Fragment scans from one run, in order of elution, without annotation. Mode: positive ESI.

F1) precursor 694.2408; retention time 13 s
174.0459	5.31
183.0489	8.15
192.0549	4.01
255.0710	16.93
264.0761	15.36
273.0825	14.45
305.0726	15.06
336.0990	9.76
345.1037	32.96
346.1046	5.04
347.0838	3.68
354.1082	100.00
355.1082	20.92
365.0956	6.71
383.1068	4.17
407.1013	4.64
425.1133	4.06

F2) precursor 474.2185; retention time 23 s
86.0973	32.50
87.1038	3.12
132.0653	4.27
132.1020	100.00
133.1055	5.22
145.0480	12.35
163.0615	8.97

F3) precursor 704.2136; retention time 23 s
145.0499	4.19
163.0602	10.98
325.1145	3.24
353.0911	3.31
362.0967	21.75
365.1057	100.00
366.1097	6.27

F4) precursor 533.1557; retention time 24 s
127.0391	3.30
173.0298	3.10
182.0330	18.36
191.0391	35.16
200.0455	22.14
209.0454	4.24
251.0611	4.39
261.0301	9.05
263.0608	31.08
272.0648	57.57
279.0403	8.93
281.0709	28.32
321.0521	15.69
332.0852	5.61
344.0885	11.66
353.0911	47.34
354.0932	3.78
362.0973	100.00
363.0589	3.79
363.0997	8.00
381.0751	4.08

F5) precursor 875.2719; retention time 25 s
353.0937	4.12
362.0971	100.00
363.1008	7.24
533.1540	10.03
533.6533	6.73

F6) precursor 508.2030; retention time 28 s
103.0548	3.50
120.0806	100.00
121.0841	9.57
149.0619	7.55
166.0866	79.05
167.0882	5.83
365.1038	8.48

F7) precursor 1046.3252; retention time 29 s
163.0609	4.23
325.1133	5.87
343.1215	4.18
362.0961	100.00
363.0988	11.49
365.1057	20.07
533.1553	45.53
533.6561	15.01
534.1569	5.21

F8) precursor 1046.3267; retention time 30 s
163.0589	7.76
325.1149	7.57
343.1248	3.94
362.0975	100.00
363.0988	8.60
365.1059	12.98
533.1531	41.11
533.6544	19.54
534.1646	4.28

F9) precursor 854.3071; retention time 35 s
126.0581	7.07
138.0548	21.73
144.0670	6.85
167.0904	4.24
168.0654	12.70
184.0826	3.53
186.0788	9.07
187.0766	3.32
204.0874	61.28
205.0895	7.29
206.0993	4.64
350.1446	8.21
365.1068	15.25
366.1079	7.01
366.1400	17.31
367.1446	7.62
503.6077	3.69
505.9940	3.07
511.1655	100.00
511.2274	7.01
512.1808	15.31
513.1721	8.76

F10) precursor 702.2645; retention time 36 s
127.0383	3.23
145.0501	14.15
163.0600	43.02
263.0621	3.58
272.0651	9.12
281.0694	8.88
325.1120	15.72
343.1247	4.26
353.0930	17.36
362.0970	100.00
363.1005	8.34
365.1068	25.07

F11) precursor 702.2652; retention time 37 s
91.0401	3.04
97.0282	3.11
127.0395	4.88
145.0500	8.98
163.0602	44.63
263.0572	5.34
272.0644	11.21
281.0713	6.25
325.1142	15.09
343.1238	4.47
353.0927	12.95
354.0873	3.54
357.2118	5.85
358.2135	3.45
362.0980	100.00
363.1008	9.34
364.0941	3.93
365.1037	27.22

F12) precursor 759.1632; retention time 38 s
139.0610	8.28
204.0889	5.66
261.0264	27.42
276.9995	5.86
279.0379	47.27
285.9768	7.68
297.0463	6.87
305.0990	5.99
321.0479	62.50
322.0473	9.70
323.0514	13.81
337.0305	6.06
357.0448	6.87
365.1038	7.81
370.0872	6.33
401.0312	6.33
406.0500	5.99
416.0147	6.60
417.0515	34.13
418.0583	8.82
419.0558	10.17
435.0553	25.85
436.0597	8.35
437.0614	11.25
438.0714	6.53
453.1053	6.67
467.0323	5.93
478.0775	7.14
480.0477	6.87
483.1023	100.00
484.1056	23.03
485.1017	10.84
499.1563	5.99
571.1424	8.42
603.1467	43.51
604.1529	13.67

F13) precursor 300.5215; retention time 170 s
84.0809	8.42
115.0910	5.13
127.0837	8.02
130.0841	6.45
138.0666	15.91
140.0800	5.79
147.1114	7.76
155.0835	9.93
169.9133	7.89
179.0901	5.46
185.8690	5.39
189.0392	5.26
191.0379	8.42
196.1464	6.12
197.1046	100.00
198.1065	6.84
211.0592	6.64
214.1306	45.43
215.1291	9.99
216.1243	5.26
225.1527	5.92
228.1118	6.38
239.1213	5.72
253.1659	6.05
254.1490	5.33
255.0001	7.50
255.1939	7.43
259.9675	5.46
260.1911	8.75
264.9297	5.46
272.9282	11.70
283.0109	6.57
285.2022	17.09
294.1905	5.39
297.7899	5.39
298.1713	5.33

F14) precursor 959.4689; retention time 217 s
183.1476	31.54
184.1497	3.50
189.1292	4.51
211.1458	16.72
212.1473	3.98
286.1770	100.00
287.1833	10.81
288.1800	4.45
385.2438	9.14
858.9208	4.38

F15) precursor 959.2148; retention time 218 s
86.0985	5.19
169.1409	5.44
183.1498	15.50
184.1499	9.89
189.1223	13.89
211.1413	17.07
213.1044	4.24
228.1816	6.96
270.1466	4.66
286.1769	100.00
287.1807	13.06
385.2467	13.20
459.7568	4.08
615.2121	6.56
615.2997	4.90
644.0263	4.90
676.2639	4.04
710.4780	4.04
753.3183	4.04
825.6732	5.52
847.3382	6.14
854.1476	4.62
858.4049	9.28
859.4241	5.56
862.7377	4.90
898.4135	4.08
912.1834	3.96
924.9031	4.04
937.6883	5.03

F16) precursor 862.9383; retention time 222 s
157.1336	60.79
158.1357	7.71
183.1469	35.23
184.1516	8.27
185.1239	8.95
187.1475	5.85
210.1106	6.41
211.1448	41.58
217.1063	6.87
227.0679	9.79
228.1703	100.00
229.1777	19.08
242.1577	8.95
244.0920	7.48
313.1890	5.80
345.1611	6.08
361.8817	6.47
428.2157	7.04
429.2152	5.97
514.3121	11.65
566.5451	6.47
625.6628	6.53
678.3210	5.97
680.3109	5.85
714.3878	5.97
735.8895	6.30
757.4060	6.41
777.6276	7.32
779.6511	5.91
780.1274	5.97
792.4014	8.44
801.1938	5.97
859.4288	13.22
860.7595	6.64

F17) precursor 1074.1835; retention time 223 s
183.1515	17.37
184.1523	4.47
187.1058	5.21
189.1235	4.17
211.1448	21.64
212.1477	5.46
217.0807	6.90
244.0963	8.19
286.1776	100.00
287.1843	18.96
288.1862	4.22
385.2466	17.32
401.2357	5.56
448.7208	6.05
455.2551	4.91
706.2965	5.06
766.3107	5.76
840.3506	4.32
841.0496	4.47
845.4072	5.66
846.0413	7.40
868.3696	4.57
884.3369	4.32
888.4429	5.11
896.1161	4.61
896.4613	5.11
899.6813	4.47
903.4127	4.67
925.9985	6.05
939.7953	5.21
940.4084	7.59
941.1950	4.32
962.7156	4.81
978.7955	9.68
979.1255	8.09
979.7913	8.48

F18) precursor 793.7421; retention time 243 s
101.0729	11.39
169.1381	10.26
183.1496	29.25
197.1300	16.60
203.0668	9.84
211.1418	15.54
213.0883	81.98
214.0899	22.47
228.1658	14.59
256.1324	9.14
284.1229	66.31
285.1270	9.43
311.2056	9.97
339.2006	40.38
399.1476	10.50
425.1248	9.25
443.1464	24.85
444.1455	10.32
514.1740	40.16
558.8096	10.44
615.3467	9.25
616.3583	10.61
622.3528	14.11
622.6732	12.34
623.0095	25.98
623.3384	10.08
646.7021	9.67
716.7175	23.61
717.0542	32.69
717.3932	25.15
717.7189	9.14
755.4088	20.40
762.9241	9.55
763.9193	100.00
764.4191	40.75
764.9316	25.32

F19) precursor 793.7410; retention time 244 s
129.1052	13.79
169.0937	11.27
183.1502	18.63
185.0965	13.53
203.0731	8.62
211.1458	28.98
213.0865	100.00
231.0645	11.34
241.1848	7.82
284.1231	48.07
302.1317	9.48
310.1349	10.02
311.2119	14.53
339.2049	47.02
341.2073	10.68
394.9934	8.36
399.1503	9.35
443.1440	14.26
496.1766	10.88
511.7924	7.89
514.1754	32.50
615.3397	13.20
615.8394	14.59
622.6858	21.95
657.3697	11.01
657.8610	9.81
693.5209	9.22
715.3807	8.36
716.7038	9.28
717.0677	16.71
717.3928	11.27
755.4396	8.62
763.3491	8.15
763.9227	70.80
764.4261	64.26
764.9351	23.61

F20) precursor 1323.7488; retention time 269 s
96.0442	6.82
169.1331	10.62
197.1285	40.42
252.1143	8.30
296.1993	12.74
325.1871	27.06
366.1394	10.99
396.2264	28.80
397.2267	7.51
407.2328	8.51
424.2616	9.78
448.2300	7.13
481.3153	8.08
495.2880	31.18
509.2974	23.41
529.2928	7.19
580.3966	7.56
608.3828	18.23
609.3839	7.82
622.3783	9.62
666.3722	7.13
667.3604	7.08
694.3619	7.61
712.3959	7.35
721.4541	9.62
721.4818	13.47
722.4583	8.93
735.4659	8.40
785.4523	13.79
834.5480	11.10
862.4714	25.48
1105.6079	7.24
1143.6531	8.14
1200.6738	13.69
1317.0714	10.78
1323.7444	100.00

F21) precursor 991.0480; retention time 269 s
110.0715	36.08
136.0784	65.77
169.1352	78.27
183.1510	32.71
197.1276	85.45
205.1180	64.70
230.1143	56.59
252.1111	41.14
280.1649	100.00
282.1821	39.16
297.1919	27.93
298.1789	43.46
325.1846	59.13
334.1896	36.47
365.2078	43.09
396.2234	44.38
415.2557	35.35
424.2560	37.01
426.2349	86.13
448.2302	77.34
470.2754	28.44
495.2914	36.16
509.3073	56.15
572.3255	83.01
572.8279	77.34
603.3505	50.39
603.8523	28.20
608.3788	50.73
622.3915	32.86
721.4626	57.47
722.4608	30.08
729.4010	65.53
854.4133	39.21
862.4755	74.37
863.4732	40.01
933.5158	47.83

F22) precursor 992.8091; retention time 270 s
110.0722	30.05
136.0749	30.25
169.1336	97.80
183.1494	45.53
197.1304	94.34
205.1180	57.18
211.1450	35.47
230.1122	37.74
252.1091	43.41
280.1656	100.00
282.1840	34.69
298.1786	46.24
325.1872	59.23
365.2086	32.86
396.2212	49.37
408.2221	35.16
413.7324	36.79
424.2539	37.08
426.2317	72.80
448.2276	45.83
464.2279	28.00
495.2938	26.03
509.3069	42.21
572.3323	69.53
603.3516	42.02
603.8489	29.08
608.3762	56.88
622.3956	28.05
659.8885	35.25
666.3588	29.93
691.3513	33.15
721.4618	64.79
729.4017	67.92
834.5409	29.91
862.4756	83.64
863.4859	41.67

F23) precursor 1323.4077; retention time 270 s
110.0704	9.19
169.1320	17.36
197.1297	20.85
214.1502	7.24
296.1994	11.88
297.2042	7.01
298.1741	8.06
313.1883	10.16
325.1932	12.49
326.1929	7.46
396.2212	13.23
415.2585	6.93
424.2511	15.04
425.2751	6.98
467.2943	7.39
481.3273	7.12
495.2922	23.62
509.3019	19.53
608.3877	17.63
609.3719	8.78
622.3911	13.87
623.3920	7.84
721.4446	15.08
735.4677	6.11
784.9625	5.85
834.5333	8.70
835.5554	9.67
862.4770	13.61
933.5160	8.03
1143.6495	12.60
1144.6526	7.91
1154.6074	7.24
1155.6378	6.11
1284.7260	6.19
1317.4303	5.92
1323.4138	100.00

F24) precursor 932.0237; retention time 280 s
115.0854	23.08
120.0811	18.66
129.1021	18.54
136.0745	30.57
169.0978	23.80
169.1327	16.93
183.1489	32.67
184.1523	16.75
197.1285	20.52
198.1205	25.24
211.1434	69.73
217.1347	32.35
226.1181	100.00
226.1550	18.54
227.1030	29.61
233.1273	26.49
245.1290	31.52
268.1669	55.52
282.1846	26.03
318.1432	33.13
340.1701	38.16
344.1941	15.19
367.2328	30.81
410.2365	36.67
411.2356	22.01
460.2130	14.83
473.2406	42.29
480.3174	27.39
566.3322	20.63
578.2969	24.16
692.3689	14.89
723.8345	16.38
795.7695	19.14
889.7593	15.78
924.9861	22.25
925.5009	14.95

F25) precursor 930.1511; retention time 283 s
120.0798	19.76
136.0761	29.86
169.0992	15.58
183.1471	39.36
198.1225	24.10
211.1429	43.07
217.1341	32.79
226.1183	100.00
226.1559	10.85
227.1055	26.44
233.1310	15.36
245.1296	36.01
248.1567	11.68
261.1230	17.69
268.1666	20.69
282.1799	12.71
318.1464	16.16
340.1832	15.70
344.1938	12.54
367.2322	16.24
410.2419	39.67
411.2345	13.44
437.2237	10.83
453.2453	25.07
465.2110	11.51
473.2356	13.89
480.3222	19.35
566.3272	16.67
600.2725	12.93
677.4117	16.77
692.0299	16.33
696.5719	10.49
776.4689	12.71
890.4001	14.65
925.4941	15.99
925.9817	12.85

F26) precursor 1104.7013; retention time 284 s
115.0871	16.98
169.0970	26.54
169.1346	19.49
183.1502	58.11
198.1250	24.15
211.1441	55.71
226.1181	100.00
233.1294	18.57
245.1278	27.54
261.1218	22.14
268.1649	51.61
318.1428	38.23
324.2290	19.31
340.1637	44.73
344.1959	16.22
367.2377	34.08
410.2364	34.64
411.2401	16.26
436.2535	18.77
437.2174	17.38
453.2451	37.08
465.2164	25.10
473.2411	33.40
480.3193	20.78
566.3293	24.21
578.3037	34.91
622.3643	16.26
683.3708	20.01
776.4643	17.15
873.1700	16.80
889.5429	18.15
973.4876	24.67
974.0065	20.54
1071.5583	53.27
1072.0612	47.83
1072.5494	30.81

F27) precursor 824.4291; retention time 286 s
101.0721	11.86
115.0877	23.79
120.0806	28.74
129.1003	11.77
136.0756	45.00
169.0966	18.80
169.1328	12.29
183.1501	48.80
197.1317	14.58
198.1234	28.98
200.1061	14.53
211.1448	52.88
217.1316	22.73
226.1176	100.00
227.1027	26.93
233.1317	23.91
245.1294	27.34
261.1222	25.24
268.1671	28.05
282.1843	13.29
283.1292	13.56
318.1465	34.30
340.1789	28.12
344.1981	23.69
367.2306	14.98
410.2400	36.38
437.2119	12.26
452.2219	10.87
453.2462	22.17
460.2170	13.87
473.2395	17.14
480.3145	20.12
578.2933	19.29
600.2689	22.47
677.3954	21.86
776.4606	14.05

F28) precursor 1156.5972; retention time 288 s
115.0852	29.32
120.0804	20.53
136.0766	21.61
169.0976	18.29
183.1504	53.03
198.1237	26.51
211.1438	66.46
217.1340	28.17
226.1184	100.00
233.1288	27.76
244.1651	53.96
245.1320	19.25
261.1244	29.61
268.1646	40.75
282.1801	19.42
324.2279	31.23
340.1691	39.89
367.2328	18.70
368.2357	18.87
410.2425	47.51
437.2211	32.69
465.2104	23.34
473.2374	50.54
474.2383	22.27
566.3262	31.15
578.2935	27.71
584.3107	38.82
584.8047	37.26
677.3963	24.06
682.3615	20.91
683.3692	39.16
776.4648	26.93
889.5485	31.62
924.4483	18.66
925.4448	18.76
942.4957	20.50

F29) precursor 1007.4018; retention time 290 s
115.0863	18.44
136.0746	18.16
169.0986	18.44
183.1494	47.19
198.1222	33.01
211.1432	56.98
217.1352	19.51
226.1199	100.00
233.1295	16.33
240.1339	15.62
244.1660	32.42
245.1294	39.67
268.1679	15.10
282.1828	18.44
318.1469	15.42
324.2284	28.69
340.1652	43.68
344.1991	15.94
367.2361	15.10
410.2428	39.11
437.2179	14.28
453.2423	29.52
459.2328	14.92
465.2139	21.90
473.2418	45.78
480.3185	27.15
566.3238	30.22
578.2925	27.10
584.3012	37.26
584.8072	24.90
600.2711	17.64
683.3721	23.99
776.4875	24.73
889.5411	21.73
890.5482	16.44
942.4998	22.25

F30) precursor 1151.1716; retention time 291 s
169.0985	25.63
183.1487	50.05
198.1250	27.76
211.1437	54.35
217.1346	21.81
226.1186	100.00
233.1268	23.72
244.1666	24.55
245.1283	52.73
261.1243	30.57
268.1653	41.43
282.1786	24.94
318.1432	36.40
324.2287	22.94
340.1660	44.82
344.1957	27.61
367.2314	37.01
410.2386	59.33
436.2532	24.88
453.2454	40.41
465.2139	36.30
473.2412	40.48
480.3148	24.78
566.3293	46.26
578.2985	35.35
584.3067	55.81
584.8093	36.99
677.3961	26.03
683.3760	24.61
776.4674	25.15
788.4377	17.10
889.5450	28.32
890.5548	19.90
942.4933	23.57
943.4986	17.03
1127.1411	24.77

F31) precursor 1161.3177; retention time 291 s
120.0804	19.68
136.0747	28.22
169.0962	25.02
183.1500	68.99
198.1245	39.99
199.1265	20.30
211.1417	34.35
226.1200	100.00
233.1266	32.28
244.1660	28.66
245.1293	35.11
268.1676	45.48
299.2075	22.74
315.2026	56.05
323.1702	24.62
324.2287	28.93
340.1846	21.07
344.1962	26.56
367.2339	33.59
410.2334	33.94
437.2204	35.47
453.2488	31.01
465.2140	39.36
473.2385	70.80
566.3272	35.06
578.2977	40.48
579.2980	20.86
619.8285	28.37
620.3259	31.49
621.3398	18.85
677.3993	27.61
687.3971	27.61
699.3397	28.71
776.4613	22.33
889.5435	35.96
1013.5292	19.06

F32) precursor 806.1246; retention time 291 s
129.1060	10.44
136.0747	11.59
169.0972	10.10
183.1492	29.69
198.1183	15.10
199.1048	15.72
199.1809	10.44
211.1477	25.88
217.1323	26.73
226.1191	100.00
226.1576	18.14
227.1031	32.67
228.1289	11.45
244.1676	33.81
245.1291	16.69
261.1267	14.58
268.1675	23.77
280.1338	12.50
282.1835	10.92
339.2105	15.92
340.1673	20.35
408.2044	10.77
410.2384	31.03
453.2408	15.69
473.2412	13.18
480.3207	10.49
523.3236	10.82
565.3023	11.16
578.3093	21.36
584.3108	14.14
584.8052	12.60
600.2744	14.48
671.3527	10.05
677.3951	13.85
694.8344	10.15
700.3296	11.54

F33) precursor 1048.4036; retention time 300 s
183.1491	52.34
184.1499	13.11
198.1248	22.07
211.1441	48.24
226.1185	100.00
227.1225	11.93
280.1664	15.64
309.1540	17.40
323.1719	41.24
324.2277	11.71
327.1659	18.53
354.1774	19.71
388.1617	12.05
408.2628	11.69
436.2534	28.22
440.2493	11.81
448.2315	11.15
453.2436	12.62
470.2417	17.19
511.2887	16.97
533.3025	11.02
598.2991	25.37
624.3726	35.84
625.3743	12.26
630.3555	14.16
663.4113	11.81
666.3550	11.38
697.3677	16.66
698.3687	11.27
729.3984	12.52
735.4196	11.09
784.9435	11.04
855.9944	11.54
856.5005	14.32
862.4844	12.89
905.4889	13.12

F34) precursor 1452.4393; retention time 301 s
115.0849	10.27
169.0968	13.60
169.1329	10.80
183.1504	20.81
198.1203	11.22
211.1440	44.21
226.1198	100.00
226.1512	11.07
233.1292	21.07
261.1217	12.90
268.1617	12.12
269.1629	15.38
282.1828	14.70
323.1747	15.06
339.2379	12.54
354.1761	15.81
410.2448	17.86
411.2431	13.06
436.2540	51.03
437.2607	13.38
452.3185	11.59
453.2472	15.60
473.2416	16.49
480.3108	11.85
511.2889	19.60
566.3314	11.75
567.3371	19.49
572.3417	11.38
598.3135	13.12
606.3671	10.69
624.3733	15.22
697.3746	15.54
947.5318	11.01
1016.3120	10.43
1059.6215	10.80
1407.8577	13.17

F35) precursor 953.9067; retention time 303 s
101.0733	10.31
110.0670	10.74
115.0877	18.33
130.0662	10.76
159.0914	15.52
169.1328	15.62
183.1495	48.83
197.1287	11.54
211.1439	41.14
217.1337	14.86
226.1191	100.00
227.1222	24.07
233.1311	10.66
245.1348	14.61
309.1608	16.32
323.1703	16.32
325.1853	12.87
327.1687	15.52
339.2027	13.82
354.1744	20.28
355.1824	14.93
388.1631	12.51
396.2216	15.87
410.2366	10.55
436.2529	26.17
440.2462	12.55
448.2325	10.60
452.2803	10.42
470.2376	15.71
511.2890	17.91
535.3242	12.38
624.3776	19.56
697.3688	15.06
735.4235	13.28
862.4805	15.94
873.5543	12.07

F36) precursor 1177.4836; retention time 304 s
110.0722	6.77
115.0867	6.57
183.1496	19.14
198.1227	20.61
211.1440	17.54
226.1183	100.00
227.1221	14.37
260.1057	6.54
309.1560	9.25
323.1708	22.50
324.2292	6.41
327.1664	8.00
339.2042	6.95
341.1830	48.97
342.1844	16.46
408.2616	9.22
436.2554	27.10
440.2491	6.31
470.2509	6.57
471.2477	6.88
507.2249	8.68
511.2884	16.13
533.3128	8.00
566.3144	6.56
598.2997	8.03
624.3701	16.49
640.3786	6.99
697.3688	9.79
788.4113	10.66
887.4846	10.93
905.4849	13.81
906.4858	8.57
946.5303	7.95
947.5386	6.51
1059.6091	12.05
1060.6113	10.22

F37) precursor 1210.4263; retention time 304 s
169.1320	20.81
170.0990	13.34
183.1480	33.81
197.1275	21.08
211.1428	69.29
226.1197	100.00
226.1501	15.49
227.1238	17.49
230.1177	12.40
260.1041	13.00
268.1613	14.17
282.1809	14.28
323.1700	43.65
324.2304	16.93
340.1591	31.54
344.1926	11.95
354.1764	20.92
368.2324	15.66
410.2450	21.47
436.2535	32.50
438.2318	39.79
453.2442	18.54
467.2495	12.29
470.2449	23.07
473.2406	24.29
480.3173	24.40
511.2819	22.85
578.3530	14.66
598.2993	24.35
624.3724	40.23
625.3771	14.50
677.3957	13.83
1059.6132	22.24
1060.6495	16.77
1143.6443	14.28
1144.6614	12.62

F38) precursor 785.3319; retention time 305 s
115.0875	18.03
129.1016	15.01
169.1330	22.03
181.0994	14.82
183.1242	12.35
183.1491	29.15
185.0892	13.93
197.1278	13.10
198.1248	21.64
211.1429	25.98
217.1334	27.42
226.1189	100.00
227.1039	11.66
245.1291	18.24
257.1278	13.93
261.1222	10.82
323.1679	17.88
327.1719	14.38
339.2013	16.50
340.1643	13.15
341.1831	25.88
342.1864	12.55
408.2616	13.24
436.2572	21.64
444.2406	11.71
466.2640	12.35
473.7715	10.97
507.2240	17.64
508.2287	12.89
565.3128	12.94
578.3194	11.61
598.3045	10.77
640.3745	17.98
641.3854	12.70
697.3729	18.33
753.4252	11.27

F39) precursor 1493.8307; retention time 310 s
183.1497	27.03
185.0938	17.83
198.1255	13.09
211.1458	21.44
226.1204	100.00
268.1299	53.12
269.1339	17.42
286.1402	57.42
286.1772	14.67
322.1794	14.05
323.1736	23.51
327.1649	24.63
353.2224	16.35
363.2100	14.12
371.2303	30.27
381.2145	67.38
382.2162	22.64
399.2240	43.21
408.2646	14.07
422.2362	13.01
436.2555	76.17
437.2599	25.54
440.2459	15.67
507.2177	15.95
511.2857	30.37
598.3031	23.72
624.3699	36.57
625.3756	14.07
697.3713	14.78
862.4771	14.34
1059.6057	17.81
1060.5978	25.88
1143.6433	16.04
1292.7081	15.70
1293.0386	26.42
1293.3685	24.16

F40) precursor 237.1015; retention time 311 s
94.9817	2.03
98.9694	1.79
121.0255	1.64
128.9909	2.05
134.9977	3.04
138.9916	2.11
153.0222	2.41
154.0307	2.09
165.0102	2.17
179.1297	1.64
183.0702	9.05
184.0716	2.60
187.0689	1.83
188.9509	1.99
201.0766	7.20
202.0896	4.48
203.0794	1.93
218.9532	1.60
219.0897	19.43
237.1003	100.00

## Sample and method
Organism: Homo sapiens
MS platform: maXis
Study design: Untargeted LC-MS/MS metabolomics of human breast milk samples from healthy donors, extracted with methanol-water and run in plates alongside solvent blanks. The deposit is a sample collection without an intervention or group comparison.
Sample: material: breast milk; extract: methanol-water (4:1); method: positive ESI, C18 RP-UPLC, maXis Impact, 10 uL injection; clinical group: healthy
Keywords: breast milk, GNPS, SEED CMI
MassIVE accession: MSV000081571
